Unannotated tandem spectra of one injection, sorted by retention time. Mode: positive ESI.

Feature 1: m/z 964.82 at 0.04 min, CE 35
mass	523.506	654.952
Height	1000	806

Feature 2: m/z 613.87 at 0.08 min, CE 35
mass	315.371
Height	1000

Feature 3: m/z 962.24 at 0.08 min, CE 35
mass	315.234
Height	1000

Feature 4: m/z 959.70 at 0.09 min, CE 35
mass	265.216
Height	1000

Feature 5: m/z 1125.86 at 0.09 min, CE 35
mass	368.935	384.943	731.687
Height	217	675	1000

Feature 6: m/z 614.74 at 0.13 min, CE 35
mass	396.622
Height	1000

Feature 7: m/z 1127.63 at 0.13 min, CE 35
mass	439.790	702.078
Height	1000	734

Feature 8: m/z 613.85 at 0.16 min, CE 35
mass	248.006	366.256
Height	849	1000

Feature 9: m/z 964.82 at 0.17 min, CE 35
mass	297.454	620.873
Height	733	1000

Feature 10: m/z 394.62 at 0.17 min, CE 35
mass	113.980
Height	1000

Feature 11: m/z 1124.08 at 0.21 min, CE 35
mass	386.217	452.866
Height	615	1000

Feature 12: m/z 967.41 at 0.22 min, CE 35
mass	698.216
Height	1000

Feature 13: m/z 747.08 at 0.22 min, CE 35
mass	448.183	697.833
Height	1000	288

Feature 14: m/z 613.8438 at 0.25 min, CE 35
mass	236.421	278.004	496.922
Height	400	637	1000

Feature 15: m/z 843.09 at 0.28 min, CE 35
mass	363.637
Height	1000

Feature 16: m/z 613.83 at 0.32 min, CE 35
mass	484.646
Height	1000

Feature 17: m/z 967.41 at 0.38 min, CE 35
mass	340.316	832.129
Height	1000	598

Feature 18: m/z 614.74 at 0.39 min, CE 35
mass	294.815
Height	1000

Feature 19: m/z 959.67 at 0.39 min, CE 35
mass	699.797	719.878
Height	1000	1000

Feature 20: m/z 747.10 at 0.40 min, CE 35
mass	278.534
Height	1000

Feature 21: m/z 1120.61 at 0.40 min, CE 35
mass	751.107	829.732	972.755
Height	346	436	1000

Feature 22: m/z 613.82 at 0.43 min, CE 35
mass	168.238
Height	1000

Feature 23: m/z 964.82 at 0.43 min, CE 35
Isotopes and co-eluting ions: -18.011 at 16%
mass	318.846	373.625
Height	1000	325

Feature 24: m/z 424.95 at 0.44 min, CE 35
mass	395.529
Height	1000

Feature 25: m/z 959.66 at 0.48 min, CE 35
mass	909.103
Height	1000

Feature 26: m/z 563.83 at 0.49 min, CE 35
mass	485.346
Height	1000

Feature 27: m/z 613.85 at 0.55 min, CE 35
mass	277.852	453.881
Height	1000	964

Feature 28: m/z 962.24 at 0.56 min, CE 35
mass	743.892	833.325
Height	458	1000

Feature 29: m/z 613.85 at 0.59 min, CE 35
mass	157.765
Height	1000

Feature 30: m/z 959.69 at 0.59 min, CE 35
mass	259.774	395.740	402.647
Height	709	1000	358

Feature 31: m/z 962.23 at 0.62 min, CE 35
mass	435.580
Height	1000

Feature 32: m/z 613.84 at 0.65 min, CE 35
mass	408.816
Height	1000

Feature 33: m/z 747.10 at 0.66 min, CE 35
mass	367.776
Height	1000

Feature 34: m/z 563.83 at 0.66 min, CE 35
mass	263.720	399.536
Height	1000	990

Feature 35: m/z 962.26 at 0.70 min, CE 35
mass	354.714	488.179
Height	1000	811

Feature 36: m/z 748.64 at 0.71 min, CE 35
mass	673.265
Height	1000

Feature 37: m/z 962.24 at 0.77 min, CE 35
mass	284.168	408.852
Height	1000	663

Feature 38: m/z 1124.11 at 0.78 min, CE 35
mass	610.844	728.933
Height	1000	773

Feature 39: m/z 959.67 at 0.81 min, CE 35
mass	293.507
Height	1000

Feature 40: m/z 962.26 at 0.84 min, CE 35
mass	448.172
Height	1000

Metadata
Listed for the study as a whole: food metagenome, blank sample
Instrument: LTQ-FT (Thermo Fisher Scientific)
Sample: organism: food metagenome; food: Tofu
Title: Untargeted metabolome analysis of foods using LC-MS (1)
